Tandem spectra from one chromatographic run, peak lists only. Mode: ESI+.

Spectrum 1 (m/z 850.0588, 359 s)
151.836 [11%] / 287.141 [10%] / 339.928 [11%] / 474.223 [12%] / 655.963 [17%] / 675.981 [18%] / 808.007 [100%] / 808.865 [13%] / 809.006 [36%] / 850.058 [19%]

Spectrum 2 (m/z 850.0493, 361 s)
175.979 [10%] / 183.144 [12%] / 216.061 [14%] / 265.017 [11%] / 398.083 [10%] / 435.188 [11%] / 675.949 [11%] / 808.007 [100%] / 809.005 [27%] / 850.048 [48%]

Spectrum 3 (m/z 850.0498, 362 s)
245.941 [22%] / 247.936 [19%] / 319.939 [25%] / 405.176 [19%] / 471.959 [19%] / 543.959 [21%] / 807.924 [29%] / 808.015 [100%] / 809.000 [19%] / 850.045 [38%]

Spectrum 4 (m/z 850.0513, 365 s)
86.097 [12%] / 169.142 [11%] / 297.939 [16%] / 359.943 [11%] / 563.983 [27%] / 675.985 [26%] / 678.009 [15%] / 807.987 [100%] / 808.993 [28%] / 850.046 [50%]

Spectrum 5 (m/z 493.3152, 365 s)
184.103 [3%] / 199.092 [3%] / 219.108 [17%] / 229.160 [8%] / 277.184 [3%] / 302.071 [4%] / 337.193 [3%] / 339.105 [3%] / 491.216 [4%] / 493.309 [100%]

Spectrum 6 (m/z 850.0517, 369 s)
116.075 [11%] / 278.938 [9%] / 432.905 [9%] / 472.875 [11%] / 543.959 [10%] / 564.963 [9%] / 675.977 [15%] / 807.997 [100%] / 809.011 [22%] / 850.044 [44%]

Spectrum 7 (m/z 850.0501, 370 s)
300.169 [9%] / 339.949 [10%] / 358.946 [12%] / 440.975 [9%] / 675.931 [9%] / 807.914 [14%] / 808.003 [100%] / 808.116 [11%] / 808.988 [27%] / 850.048 [28%]

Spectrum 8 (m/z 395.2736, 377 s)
195.108 [8%] / 197.133 [9%] / 367.230 [3%] / 371.110 [5%] / 378.295 [2%] / 379.210 [4%] / 395.270 [100%]

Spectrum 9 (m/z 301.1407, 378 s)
155.071 [100%] / 211.147 [51%] / 244.155 [72%] / 245.077 [65%] / 258.946 [74%] / 295.806 [80%]

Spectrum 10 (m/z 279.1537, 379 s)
149.021 [100%] / 191.088 [16%] / 204.122 [34%] / 205.089 [22%] / 213.078 [18%] / 216.179 [6%] / 233.131 [17%] / 244.234 [32%] / 273.100 [11%] / 279.150 [11%]

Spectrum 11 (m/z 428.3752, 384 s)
99.116 [6%] / 215.146 [5%] / 256.111 [4%] / 299.258 [4%] / 301.101 [6%] / 309.212 [4%] / 309.281 [50%] / 310.280 [16%] / 316.151 [5%] / 428.375 [100%]

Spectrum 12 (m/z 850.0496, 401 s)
129.110 [16%] / 216.135 [11%] / 411.941 [15%] / 460.958 [13%] / 675.958 [24%] / 675.991 [18%] / 807.913 [13%] / 808.009 [100%] / 809.013 [15%] / 850.051 [36%]

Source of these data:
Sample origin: Staphylococcus hominis
Mass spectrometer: maXis
Study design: Staphylococcus strains isolated from healthy human skin were cultured and their extracts analysed by LC-MS/MS. The data were used to find non-ribosomal peptides (e.g. lugdunin) by matching spectra to genomes. Some extracts were cleaned with a phospholipid removal kit and others were not.
Run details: extract: methanol; medium: Tryptic Soy Broth; setting: healthy human skin isolate; material: bacterial culture supernatant extract
Study: Staphylococcus healthy skin isolates
